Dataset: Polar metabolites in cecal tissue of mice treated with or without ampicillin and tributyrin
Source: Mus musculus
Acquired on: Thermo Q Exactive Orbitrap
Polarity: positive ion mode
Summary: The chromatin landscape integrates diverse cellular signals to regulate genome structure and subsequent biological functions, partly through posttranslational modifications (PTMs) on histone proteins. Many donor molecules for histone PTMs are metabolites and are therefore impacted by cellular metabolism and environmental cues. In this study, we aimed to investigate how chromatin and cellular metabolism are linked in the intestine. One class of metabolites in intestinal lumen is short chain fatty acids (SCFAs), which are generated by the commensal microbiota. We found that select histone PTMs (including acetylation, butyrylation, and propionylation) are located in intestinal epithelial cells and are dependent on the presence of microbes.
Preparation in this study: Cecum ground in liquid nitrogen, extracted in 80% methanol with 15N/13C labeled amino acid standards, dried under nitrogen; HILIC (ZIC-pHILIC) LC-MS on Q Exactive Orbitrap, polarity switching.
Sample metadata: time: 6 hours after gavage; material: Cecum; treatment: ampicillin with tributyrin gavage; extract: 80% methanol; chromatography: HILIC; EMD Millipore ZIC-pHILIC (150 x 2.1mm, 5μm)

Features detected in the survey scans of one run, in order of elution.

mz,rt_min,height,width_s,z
150.058,17.22,9.8e4,43,-
194.084,17.25,7.6e5,192,-
276.196,17.25,4.7e5,172,-
290.146,17.25,4.0e5,19,-
61.040,17.25,3.0e5,116,-
304.161,17.25,1.8e5,19,-
241.155,17.25,1.2e5,174,-
655.276,17.25,1.8e5,21,1
214.091,17.28,5.4e5,166,-
405.009,17.28,4.7e5,19,1
422.036,17.28,4.6e5,17,-
126.022,17.28,3.5e5,7,-
151.035,17.28,2.1e5,36,-
84.044,17.28,2.0e5,34,-
176.103,17.28,1.9e5,7,-
214.099,17.28,1.1e5,159,-
256.165,17.28,9.5e4,111,-
228.196,17.28,9.5e4,166,-
584.089,17.29,1.0e6,17,1
567.063,17.29,1.3e5,17,1
809.012,17.29,1.1e5,13,1
240.142,17.31,1.2e5,120,-
289.114,17.31,1.0e5,19,-
276.155,17.31,9.2e4,19,-
589.045,17.32,2.3e5,19,1
605.018,17.32,1.4e5,17,1
176.038,17.34,8.7e4,13,-
226.180,17.34,7.9e4,118,-
364.065,17.37,9.3e5,17,1
260.197,17.37,6.1e5,21,1
557.613,17.38,1.5e5,15,2
375.224,17.40,9.2e5,15,1
100.076,17.40,5.3e5,29,-
366.096,17.40,1.3e5,13,-
152.057,17.40,1.2e5,19,-
100.039,17.40,8.9e4,170,-
228.050,17.40,7.9e4,15,-
709.792,17.41,7.4e5,30,-
710.364,17.41,4.1e5,30,-
621.444,17.41,2.7e5,30,-
621.194,17.41,2.0e5,25,-
621.570,17.41,1.9e5,30,-
654.061,17.41,9.9e4,15,1
709.935,17.44,9.4e5,32,-
710.078,17.44,8.7e5,32,-
828.423,17.44,3.4e5,33,-
709.649,17.44,2.7e5,30,1
710.507,17.44,2.0e5,36,-
114.091,17.47,4.5e5,17,-
188.139,17.47,4.2e5,23,1
323.145,17.47,8.9e4,19,-
710.221,17.48,6.8e5,30,-
828.089,17.48,5.0e5,31,-
827.922,17.48,3.3e5,34,3
621.319,17.48,2.6e5,29,-
827.755,17.48,1.5e5,29,1
612.181,17.48,1.3e5,17,1
621.695,17.48,1.2e5,32,-
621.069,17.48,7.8e4,27,-
328.594,17.50,2.4e5,15,-
372.545,17.50,1.8e5,17,-
439.156,17.51,2.2e5,29,-
135.101,17.57,3.3e5,29,-
144.982,17.60,4.3e5,23,-
283.019,17.60,2.0e5,14,-
177.051,17.60,1.7e5,15,-
243.026,17.60,1.7e5,14,-
319.114,17.60,1.5e5,17,1
253.122,17.60,1.2e5,124,-
374.156,17.60,9.4e4,10,-
334.124,17.60,8.7e4,17,-
124.059,17.60,8.5e4,59,-
123.594,17.63,6.4e5,19,-
261.037,17.63,4.3e5,14,1
319.150,17.63,3.1e5,19,1
278.063,17.63,1.9e5,15,-
243.074,17.63,1.5e5,25,-
172.116,17.63,1.4e5,172,-
247.178,17.63,1.4e5,19,-
225.016,17.63,1.4e5,15,-
127.039,17.63,9.5e4,15,-
150.058,17.63,9.5e4,10,-
298.993,17.63,9.4e4,14,-
89.071,17.63,9.3e4,181,-
270.072,17.63,8.8e4,15,-
124.096,17.63,8.6e4,19,-
186.124,17.63,8.4e4,31,-
349.135,17.66,8.1e5,15,1
132.102,17.66,4.0e5,67,-
151.035,17.66,2.5e5,55,-
139.098,17.66,2.1e5,176,-
189.135,17.69,6.8e5,25,1
364.203,17.69,8.0e4,14,-
665.191,17.73,1.0e5,19,1
320.109,17.76,1.9e5,17,1
222.061,17.79,3.8e5,16,1
106.086,17.79,2.5e5,63,-
187.000,17.79,2.4e5,19,-
227.016,17.79,1.3e5,16,-
349.160,17.79,1.0e5,21,-
150.058,17.79,9.9e4,17,-
846.308,17.80,8.9e5,17,1
851.264,17.80,6.3e5,19,1
867.237,17.80,2.8e5,17,1
600.261,17.80,9.7e4,16,1
667.228,17.80,8.1e4,17,1
242.990,17.82,2.5e5,17,-
216.632,17.86,2.3e5,21,2
655.170,17.86,1.5e5,14,1
72.978,17.89,1.7e5,16,-
301.043,17.89,9.9e4,16,-
285.069,17.89,8.0e4,14,-
746.098,17.89,9.0e5,17,1
114.077,17.92,2.6e5,42,-
283.601,17.92,1.4e5,16,-
313.064,17.92,1.3e5,14,-
167.013,17.92,1.1e5,87,-
376.171,17.92,8.1e4,21,-
548.089,17.93,1.2e5,16,2
191.139,17.95,1.0e6,21,1
260.148,17.95,7.0e5,21,2
291.082,17.95,4.5e5,14,-
329.038,17.95,2.6e5,14,1
244.191,17.95,1.3e5,170,-
306.093,17.95,1.0e5,14,-
645.131,17.96,2.2e5,15,1
234.077,17.99,2.4e5,52,-
519.289,17.99,8.9e4,25,1
249.072,18.02,4.6e5,15,1
144.982,18.02,3.6e5,100,-
330.093,18.02,2.5e5,14,1
173.128,18.02,1.1e5,12,-
340.081,18.05,1.2e5,13,-
483.219,18.06,2.8e5,11,1
61.053,18.08,2.2e5,53,-
84.081,18.08,2.1e5,34,-
238.038,18.08,1.5e5,15,-
188.139,18.08,1.2e5,17,-
372.216,18.08,1.0e5,13,-
493.200,18.09,1.2e5,19,1
175.144,18.11,8.5e5,19,1
271.143,18.11,3.5e5,34,-
130.086,18.11,3.5e5,9,1
273.653,18.11,2.4e5,19,2
295.999,18.11,1.3e5,21,-
158.922,18.11,9.5e4,19,-
515.208,18.12,1.6e5,19,1
100.076,18.14,6.0e5,29,-
114.091,18.14,4.9e5,32,1
104.107,18.14,3.7e5,57,-
72.979,18.14,1.7e5,15,-
147.113,18.14,1.4e5,20,-
635.141,18.15,6.5e5,11,1
444.032,18.15,2.7e5,19,1
590.089,18.15,1.4e5,15,1
453.208,18.15,1.4e5,13,1
697.062,18.15,1.2e5,11,1
162.126,18.18,8.9e4,21,-
673.097,18.18,1.8e5,11,1
546.299,18.18,1.1e5,18,1
72.081,18.21,3.8e5,15,-
346.047,18.21,1.2e5,11,-
711.052,18.21,1.3e5,11,1
209.069,18.24,2.4e5,13,-
277.095,18.24,2.4e5,17,1
232.166,18.24,9.9e4,19,-
689.070,18.24,7.6e5,17,1
555.123,18.24,1.2e5,9,-
308.081,18.27,6.2e5,13,2
347.121,18.27,7.8e4,9,-
727.026,18.27,5.9e5,11,1
657.148,18.27,5.9e5,15,1
484.116,18.27,5.3e5,15,1
538.127,18.27,8.7e4,17,1
550.126,18.27,7.9e4,13,1
199.084,18.30,3.0e5,15,-
222.029,18.30,1.4e5,13,-
764.982,18.30,2.7e5,13,1
484.976,18.30,1.8e5,17,-
695.104,18.30,9.1e4,17,1
502.002,18.30,8.1e4,19,1
90.055,18.33,7.7e5,47,-
802.938,18.33,2.2e5,13,1
547.130,18.33,1.9e5,9,1
150.058,18.36,7.9e4,9,-
556.138,18.36,1.0e5,13,1
232.040,18.39,2.1e5,38,-
88.112,18.45,6.5e5,168,-
174.886,18.48,3.4e5,15,-
133.097,18.52,1.0e6,27,1
116.070,18.52,7.7e5,45,-
100.076,18.52,4.4e5,23,-
135.101,18.52,3.5e5,57,1
212.842,18.52,3.0e5,15,-
115.086,18.52,1.9e5,34,-
72.979,18.52,1.6e5,6,-
212.852,18.52,1.2e5,28,-
268.809,18.52,9.7e4,12,-
78.956,18.55,2.0e5,15,-
79.990,18.61,6.0e5,25,1
376.788,18.61,4.9e5,19,1
314.787,18.61,4.9e5,19,-
234.840,18.61,3.8e5,21,-
260.837,18.61,3.6e5,21,-
180.871,18.61,2.9e5,21,-
338.832,18.61,2.4e5,17,-
316.803,18.61,1.7e5,19,-
262.852,18.61,1.7e5,17,-
174.896,18.61,1.7e5,29,-
140.918,18.61,1.5e5,23,-
360.793,18.61,1.3e5,19,-
322.837,18.61,8.3e4,15,-
514.700,18.62,1.4e5,17,1
676.656,18.62,1.1e5,21,1
460.749,18.62,9.4e4,17,1
452.699,18.62,8.7e4,19,-
138.919,18.65,7.3e5,25,-
306.902,18.65,2.0e5,13,-
316.785,18.65,1.8e5,15,-
98.926,18.65,1.7e5,21,-
152.022,18.65,1.3e5,44,-
344.798,18.65,1.0e5,21,-
476.744,18.65,2.0e5,17,1
576.700,18.65,1.8e5,19,1
638.701,18.65,1.4e5,19,-
268.946,18.68,4.8e5,15,1
206.886,18.68,1.4e5,21,-
262.835,18.68,9.9e4,19,-
80.954,18.71,1.7e5,6,-
230.990,18.71,1.4e5,15,-
334.012,18.71,9.2e4,32,-
100.076,18.74,4.4e5,13,-
124.923,18.74,3.7e5,31,-
300.812,18.74,1.6e5,10,-
243.981,18.74,1.6e5,33,-
156.042,18.74,9.8e4,44,-
332.162,18.74,8.8e4,47,-
560.726,18.75,1.1e5,10,-
498.726,18.75,8.8e4,12,-
460.770,18.75,8.7e4,12,-
102.128,18.77,5.4e5,173,-
244.863,18.77,4.8e5,12,-
298.813,18.77,4.5e5,10,-
260.858,18.77,4.3e5,12,-
246.878,18.77,2.7e5,12,-
218.866,18.77,2.4e5,12,-
360.814,18.77,2.0e5,10,-
300.829,18.77,1.9e5,12,-
246.861,18.77,1.0e5,12,-
290.928,18.77,9.9e4,12,-
328.824,18.77,9.8e4,10,-
344.819,18.77,9.3e4,12,-
482.752,18.78,9.5e4,10,-
544.752,18.78,8.7e4,10,-
284.855,18.81,3.0e5,10,-
252.972,18.81,2.2e5,15,-
190.912,18.81,2.1e5,13,-
344.840,18.81,1.9e5,10,-
312.850,18.81,1.5e5,10,-
328.845,18.81,8.1e4,11,-
282.839,18.84,5.0e5,11,-
350.827,18.84,1.3e5,11,-
284.838,18.84,1.1e5,11,-
258.899,18.84,1.1e5,11,-
366.822,18.84,1.1e5,11,-
466.778,18.84,1.1e5,10,-
528.778,18.84,8.9e4,10,-
80.954,18.87,6.9e5,15,-
228.889,18.87,5.9e5,11,-
268.881,18.87,4.9e5,13,-
230.904,18.87,4.2e5,11,-
122.945,18.87,3.1e5,17,-
328.866,18.87,2.5e5,11,-
202.892,18.87,2.5e5,13,-
244.884,18.87,2.0e5,13,-
284.876,18.87,1.2e5,11,-
230.887,18.87,8.6e4,11,-
215.016,18.87,8.0e4,19,-
274.954,18.87,7.9e4,13,-
450.804,18.88,1.5e5,11,1
512.805,18.88,8.6e4,11,-
456.791,18.88,8.3e4,9,-
266.866,18.90,7.7e5,13,-
106.950,18.90,7.0e5,17,-
100.076,18.90,4.4e5,11,-
296.876,18.90,3.0e5,11,-
334.853,18.90,2.3e5,9,-
72.979,18.90,2.2e5,17,-
350.848,18.90,2.2e5,11,-
306.858,18.90,1.6e5,9,-
268.864,18.90,1.2e5,9,-
336.868,18.90,9.8e4,11,-
312.871,18.90,9.7e4,9,-
364.864,18.90,7.9e4,11,-
496.831,18.91,1.1e5,11,-
212.915,18.93,1.0e6,13,-
214.930,18.93,9.5e5,13,-
312.892,18.93,5.2e5,15,-
334.874,18.93,4.3e5,13,-
318.879,18.93,3.9e5,15,-
228.910,18.93,3.6e5,13,-
242.925,18.93,3.0e5,15,-
268.902,18.93,2.7e5,13,-
174.938,18.93,1.9e5,15,-
186.918,18.93,1.8e5,15,-
296.897,18.93,1.7e5,15,-
236.998,18.93,1.7e5,32,-
158.165,18.93,1.4e5,32,-
258.980,18.93,1.1e5,30,-
146.943,18.93,1.0e5,19,-
440.817,18.94,1.5e5,11,-
456.812,18.94,1.1e5,11,-
518.813,18.94,1.0e5,11,-
478.794,18.94,9.1e4,11,-
580.813,18.94,8.3e4,11,-
252.907,18.96,9.8e5,15,-
280.902,18.96,5.9e5,15,1
105.042,18.96,4.0e5,11,-
320.895,18.96,2.0e5,15,-
348.890,18.96,1.9e5,13,-
396.874,18.96,1.8e5,15,-
130.958,18.96,1.8e5,9,-
356.856,18.96,1.1e5,13,-
216.929,18.96,8.9e4,15,-
364.885,18.96,8.4e4,15,-
418.856,18.96,8.0e4,11,-
480.857,18.97,1.6e5,15,1
464.862,18.97,8.0e4,15,1
290.884,18.99,2.9e5,15,-
502.839,19.00,2.0e5,15,1
440.838,19.00,1.9e5,13,1
462.820,19.00,1.7e5,13,1
586.821,19.00,1.4e5,13,1
454.854,19.00,1.4e5,13,1
564.839,19.00,1.3e5,13,1
524.821,19.00,1.3e5,13,-
648.822,19.00,1.2e5,13,1
464.836,19.00,1.2e5,13,1
456.869,19.00,1.0e5,13,-
484.865,19.00,1.0e5,15,1
670.804,19.00,9.8e4,13,1
542.857,19.00,9.7e4,15,1
492.831,19.00,9.4e4,13,-
522.842,19.00,8.9e4,13,-
548.844,19.00,8.2e4,13,-
228.007,19.03,8.6e4,17,-
358.871,19.03,8.0e4,11,-
90.055,19.06,6.0e5,9,-
100.076,19.06,4.8e5,32,-
102.128,19.06,4.3e5,7,-
364.905,19.06,2.0e5,19,-
147.998,19.06,1.0e5,24,-
157.083,19.06,1.0e5,21,-
212.936,19.09,6.6e5,22,-
304.921,19.09,5.8e5,19,-
332.916,19.09,5.3e5,17,-
280.923,19.09,3.5e5,21,-
348.911,19.09,2.6e5,19,-
342.898,19.09,1.9e5,15,-
208.938,19.09,1.8e5,21,-
72.980,19.09,1.8e5,6,-
386.887,19.09,1.6e5,19,-
169.980,19.09,1.2e5,21,-
212.033,19.09,1.0e5,19,-
408.869,19.09,8.9e4,15,-
548.865,19.09,2.7e5,17,1
476.857,19.09,2.4e5,17,1
506.868,19.09,2.1e5,17,1
448.887,19.09,1.8e5,17,1
532.870,19.09,1.5e5,17,-
514.834,19.09,1.5e5,19,1
486.841,19.09,1.4e5,19,1
508.883,19.09,9.7e4,17,1
554.828,19.09,7.9e4,17,-
106.971,19.12,9.1e5,26,-
252.928,19.12,7.2e5,19,-
380.900,19.12,5.2e5,15,-
132.003,19.12,5.1e5,26,-
130.969,19.12,5.1e5,21,-
105.042,19.12,5.0e5,21,-
340.882,19.12,3.1e5,19,-
402.882,19.12,2.6e5,17,-
370.892,19.12,2.4e5,17,-
274.936,19.12,2.0e5,22,-
400.903,19.12,1.9e5,19,-
372.908,19.12,1.8e5,15,-
104.008,19.12,1.5e5,24,-
258.941,19.12,1.5e5,22,-
358.918,19.12,1.4e5,17,-
242.946,19.12,1.2e5,21,-
136.048,19.12,9.8e4,30,-
209.972,19.12,9.0e4,17,-
410.885,19.12,8.0e4,15,-
486.865,19.12,5.0e5,17,1
446.846,19.12,4.6e5,17,1
570.847,19.12,3.8e5,19,1
464.883,19.12,3.0e5,19,1
508.847,19.12,2.8e5,17,1
448.862,19.12,2.7e5,17,1
632.848,19.12,2.5e5,17,1
